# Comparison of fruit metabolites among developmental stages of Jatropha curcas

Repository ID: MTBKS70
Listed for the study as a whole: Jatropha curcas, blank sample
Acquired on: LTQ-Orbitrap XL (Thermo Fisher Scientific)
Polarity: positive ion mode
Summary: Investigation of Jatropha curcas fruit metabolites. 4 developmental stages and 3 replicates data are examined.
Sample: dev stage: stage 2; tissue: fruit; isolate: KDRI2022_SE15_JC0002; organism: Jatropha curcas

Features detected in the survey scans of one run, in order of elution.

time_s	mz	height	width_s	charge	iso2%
1086	682.124	2.7e5	13	1	-
1086	235.185	9.4e4	40	-	-
1086	319.151	9.0e4	8	-	-
1086	171.034	7.7e4	165	-	-
1086	1154.116	7.7e4	34	-	-
1086	700.135	7.7e4	24	1	-
1086	668.108	7.3e4	10	-	-
1088	177.034	4.3e5	32	-	-
1088	967.068	1.8e5	35	1	20
1088	398.201	1.1e5	11	-	-
1088	599.776	7.3e4	9	2	-
1088	985.079	7.2e4	25	-	-
1090	654.130	2.6e5	9	1	-
1090	174.149	1.8e5	7	-	-
1090	988.126	1.7e5	28	1	-
1090	591.134	8.5e4	19	1	-
1090	399.164	8.2e4	9	-	-
1090	180.102	6.8e4	9	-	-
1093	193.086	1.6e5	9	-	-
1093	390.175	9.2e4	9	-	-
1093	292.129	8.4e4	9	-	-
1095	328.223	1.6e5	18	1	-
1095	344.228	1.5e5	9	-	-
1095	311.060	1.2e5	14	2	-
1095	245.186	1.1e5	9	-	-
1095	674.335	1.1e5	9	1	-
1095	345.213	1.0e5	12	-	-
1095	1101.494	8.4e4	15	2	-
1095	209.117	8.2e4	10	-	-
1095	183.065	6.8e4	12	-	-
1095	303.071	6.7e4	15	2	-
1095	406.207	6.5e4	8	-	-
1097	605.147	2.8e5	14	1	-
1097	1147.314	2.7e5	8	1	23
1097	653.129	2.5e5	14	-	-
1097	331.573	1.5e5	15	2	-
1097	621.121	1.1e5	12	1	-
1097	602.139	7.6e4	12	2	-
1097	319.046	6.5e4	12	-	-
1098	652.811	5.7e5	8	2	-
